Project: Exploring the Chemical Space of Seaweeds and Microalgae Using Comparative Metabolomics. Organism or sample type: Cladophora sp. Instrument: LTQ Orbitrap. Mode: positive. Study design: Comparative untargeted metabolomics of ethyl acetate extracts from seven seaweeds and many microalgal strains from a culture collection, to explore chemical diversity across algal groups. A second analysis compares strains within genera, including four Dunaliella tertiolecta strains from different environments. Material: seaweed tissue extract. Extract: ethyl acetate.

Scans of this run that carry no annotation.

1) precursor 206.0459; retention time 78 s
189.074:12 188.070:100 187.107:7 149.023:7 146.972:56 86.097:5 82.945:7

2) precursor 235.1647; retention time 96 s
217.195:6 217.106:14 206.130:4 199.066:5 180.110:10 179.106:100 158.019:4 118.086:34 101.059:4 98.903:4

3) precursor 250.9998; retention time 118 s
189.161:3 174.992:100 98.984:81

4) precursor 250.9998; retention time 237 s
199.068:3 174.992:100 127.102:3 98.984:77

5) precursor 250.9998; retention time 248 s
174.992:100 98.984:66

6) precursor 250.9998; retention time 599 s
248.959:3 228.892:3 203.261:4 174.992:100 105.144:3 101.082:3 98.984:68 93.860:3 76.034:3 71.002:3

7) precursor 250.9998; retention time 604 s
228.889:4 208.761:3 174.992:100 118.842:3 98.984:70 75.977:3

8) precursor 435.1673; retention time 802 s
391.112:14 390.109:100 308.031:13 294.106:10 290.074:4 267.058:26

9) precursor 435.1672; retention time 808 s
391.112:13 390.108:100 308.030:11 294.105:12 290.075:4 267.058:28

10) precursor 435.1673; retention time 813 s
391.112:14 390.109:100 308.031:13 294.105:12 290.074:4 267.058:27

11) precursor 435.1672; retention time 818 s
391.113:13 390.109:100 308.031:13 294.106:12 290.075:4 267.059:27

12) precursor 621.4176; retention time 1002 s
621.418:100 563.374:10 538.158:4 505.335:6 447.891:6 391.284:16 256.194:4 256.172:4 251.939:5 247.046:4

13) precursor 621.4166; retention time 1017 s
621.417:100 563.374:9 505.334:4 447.895:4 422.128:3 391.284:18 329.065:5 293.000:3 256.149:5 251.940:4

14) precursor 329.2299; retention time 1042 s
252.997:100 252.003:8 251.000:51 176.989:14 174.992:28 98.984:11

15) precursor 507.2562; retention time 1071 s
447.878:13 418.954:9 391.284:48 346.207:20 345.203:100 293.215:8 259.079:84 251.932:8 203.053:55 185.042:15

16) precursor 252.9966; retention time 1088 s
176.989:69 175.995:6 174.992:71 98.984:100

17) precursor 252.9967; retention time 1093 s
176.989:68 174.992:73 98.984:100 83.060:3

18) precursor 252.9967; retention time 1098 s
176.989:67 175.995:6 174.992:69 98.984:100

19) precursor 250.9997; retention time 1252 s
241.739:5 234.113:4 215.087:5 185.135:5 174.992:100 167.046:4 143.913:4 98.984:62 81.903:5 56.892:4

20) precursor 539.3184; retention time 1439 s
447.844:11 391.284:28 378.267:19 377.266:100 329.031:7 293.143:8 264.055:7 259.079:16 199.042:11 185.042:14

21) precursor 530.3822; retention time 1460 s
487.396:17 486.393:100 447.880:5 444.317:8 443.314:68 329.052:7 293.127:8 251.933:7 200.128:38 166.002:6

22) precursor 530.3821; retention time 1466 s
487.394:23 486.393:100 473.005:9 447.882:9 444.318:10 443.315:80 418.993:9 329.052:9 293.190:9 200.128:28

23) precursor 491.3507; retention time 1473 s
473.340:15 447.885:7 399.288:100 385.273:43 338.223:7 329.058:7 283.205:19 265.194:16 261.184:9 221.153:25

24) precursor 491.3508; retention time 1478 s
473.340:16 447.887:7 399.288:100 385.273:40 283.205:18 265.195:13 261.185:8 221.153:21 209.132:11 183.116:6

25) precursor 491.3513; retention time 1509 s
473.343:13 418.973:9 399.290:100 391.284:38 385.274:39 329.041:9 283.205:16 265.194:10 221.153:20 209.132:9

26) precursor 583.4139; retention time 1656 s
565.402:100 564.418:10 547.390:12 491.351:76 447.833:9 391.283:25 346.264:10 345.257:10 293.114:11 221.153:16

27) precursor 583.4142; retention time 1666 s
569.240:9 565.402:100 547.391:20 491.351:48 447.849:10 391.283:20 349.253:11 329.031:9 256.158:9 221.153:15

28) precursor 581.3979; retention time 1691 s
564.388:7 563.387:100 489.335:9 443.294:16 441.281:8 423.288:7 391.284:25 373.714:7 363.233:7 329.019:7

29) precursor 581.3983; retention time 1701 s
563.386:100 489.339:11 447.829:12 443.292:10 441.277:10 423.286:9 418.992:10 391.283:30 256.185:8 251.904:10

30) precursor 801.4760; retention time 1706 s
554.302:11 553.297:38 537.303:13 522.313:6 521.308:30 521.235:17 505.242:5 490.249:19 489.245:100 391.285:11
